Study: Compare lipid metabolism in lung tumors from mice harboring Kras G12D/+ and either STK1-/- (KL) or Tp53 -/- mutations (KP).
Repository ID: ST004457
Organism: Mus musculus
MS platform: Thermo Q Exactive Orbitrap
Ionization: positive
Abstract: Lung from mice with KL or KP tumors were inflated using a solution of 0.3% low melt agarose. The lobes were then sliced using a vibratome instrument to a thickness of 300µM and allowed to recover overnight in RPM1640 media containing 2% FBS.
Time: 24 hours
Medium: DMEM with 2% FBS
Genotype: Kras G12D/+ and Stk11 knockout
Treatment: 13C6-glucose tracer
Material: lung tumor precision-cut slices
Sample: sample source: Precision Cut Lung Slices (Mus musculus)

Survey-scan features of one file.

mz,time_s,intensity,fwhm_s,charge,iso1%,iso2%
997.805,870,2.2e6,20,-,-,-
1007.875,870,1.4e6,32,-,-,-
659.583,870,1.3e7,7,1,38,64
656.572,870,5.7e6,12,-,-,-
604.536,870,3.9e6,6,-,-,-
565.547,870,3.8e6,7,1,38,-
874.631,870,1.6e6,6,1,44,-
584.561,870,1.5e6,8,1,44,-
671.625,870,1.5e6,5,-,-,-
977.757,870,1.5e6,21,-,-,-
654.552,871,3.0e6,7,-,-,-
657.577,872,1.0e7,7,-,-,-
603.533,872,8.8e6,7,-,-,-
613.556,872,3.7e6,7,1,44,-
944.711,872,2.8e6,10,1,66,28
653.548,872,7.5e6,6,-,-,-
654.567,872,6.6e6,8,-,-,-
844.734,872,4.4e6,10,1,41,-
716.619,872,2.0e6,9,1,52,-
669.522,872,1.2e6,5,-,-,-
1322.264,872,1.2e6,6,1,89,-
658.671,873,5.1e6,6,1,54,108
851.698,873,2.7e6,8,1,64,-
670.712,873,1.9e6,6,1,33,-
688.600,873,1.2e6,5,-,-,-
672.626,873,1.3e7,5,1,54,-
662.685,873,6.9e6,6,1,47,108
828.648,873,5.9e6,8,1,56,-
666.698,873,4.8e6,6,1,43,66
1300.284,873,1.9e6,4,1,79,54
1308.249,874,1.2e6,3,1,88,-
731.593,874,1.2e7,6,1,63,-
728.583,874,6.6e6,7,1,48,70
651.533,874,2.1e6,6,1,35,-
855.669,874,1.7e6,8,-,-,-
738.555,874,1.3e6,6,1,55,-
629.551,875,9.5e6,6,1,46,-
990.755,875,6.7e6,12,1,69,-
677.548,875,3.8e6,6,-,-,-
674.632,875,2.1e6,6,-,-,-
622.632,875,1.3e6,6,-,-,-
948.883,875,1.2e6,28,-,-,-
655.567,877,8.5e6,13,-,-,-
638.636,877,7.8e6,6,1,18,17
658.611,877,3.5e6,6,1,49,-
678.551,877,1.7e6,6,-,-,-
621.629,877,1.4e6,6,-,-,-
856.776,877,8.2e6,19,1,56,-
976.834,877,2.8e6,37,-,-,-
947.880,877,1.9e6,26,-,-,-
826.635,877,1.7e6,11,1,69,-
916.677,877,1.5e6,9,1,56,-
807.574,877,1.5e6,38,-,-,-
878.665,877,1.3e6,8,1,66,-
881.758,878,3.8e6,24,-,-,-
666.603,878,3.7e6,12,1,49,-
961.891,878,2.5e6,41,-,-,-
992.762,878,1.8e6,11,-,-,-
907.795,878,1.3e6,21,-,-,-
1414.976,879,2.2e6,8,1,94,47
858.782,879,1.7e6,20,-,-,-
927.821,880,1.0e7,23,-,-,-
669.615,880,1.9e6,17,-,-,-
788.544,880,1.5e6,97,-,-,-
569.551,880,1.2e6,6,-,-,-
919.717,880,4.6e6,14,-,-,-
1397.950,880,1.9e6,9,1,93,48
573.488,880,1.7e6,9,1,46,-
551.540,880,1.5e6,6,1,48,-
662.645,881,1.0e7,6,1,43,15
920.711,881,7.9e6,10,1,67,22
644.634,881,7.5e6,6,1,58,12
872.702,881,3.0e6,10,-,-,-
874.709,881,1.5e6,9,-,-,-
1499.412,881,1.2e6,16,1,125,105
832.679,881,1.2e6,10,1,51,-
607.567,881,2.5e6,18,1,41,-
906.791,881,2.1e6,24,-,-,-
940.808,881,1.5e6,12,-,-,-
589.556,882,1.9e6,16,-,-,-
852.745,882,1.5e6,16,-,-,-
707.593,883,6.6e6,6,1,67,-
711.606,883,3.9e6,6,1,44,-
710.603,883,2.7e6,6,-,-,-
882.762,883,2.2e6,21,-,-,-
962.893,883,1.5e6,32,-,-,-
757.608,883,1.4e6,8,-,-,-
928.797,883,1.3e6,14,-,-,-
704.582,884,7.1e6,6,1,55,78
709.599,884,6.5e6,7,-,-,-
650.600,884,1.3e6,7,-,-,-
782.570,885,3.3e6,138,-,-,-
759.615,885,1.3e6,8,-,-,-
917.742,885,4.4e6,21,-,-,-
1001.836,886,1.5e6,18,-,-,-
648.593,887,1.2e7,7,1,47,-
940.739,887,1.2e7,10,1,70,23
825.764,887,8.5e6,24,-,-,-
827.710,887,8.3e6,23,-,-,-
916.739,887,6.4e6,23,-,-,-
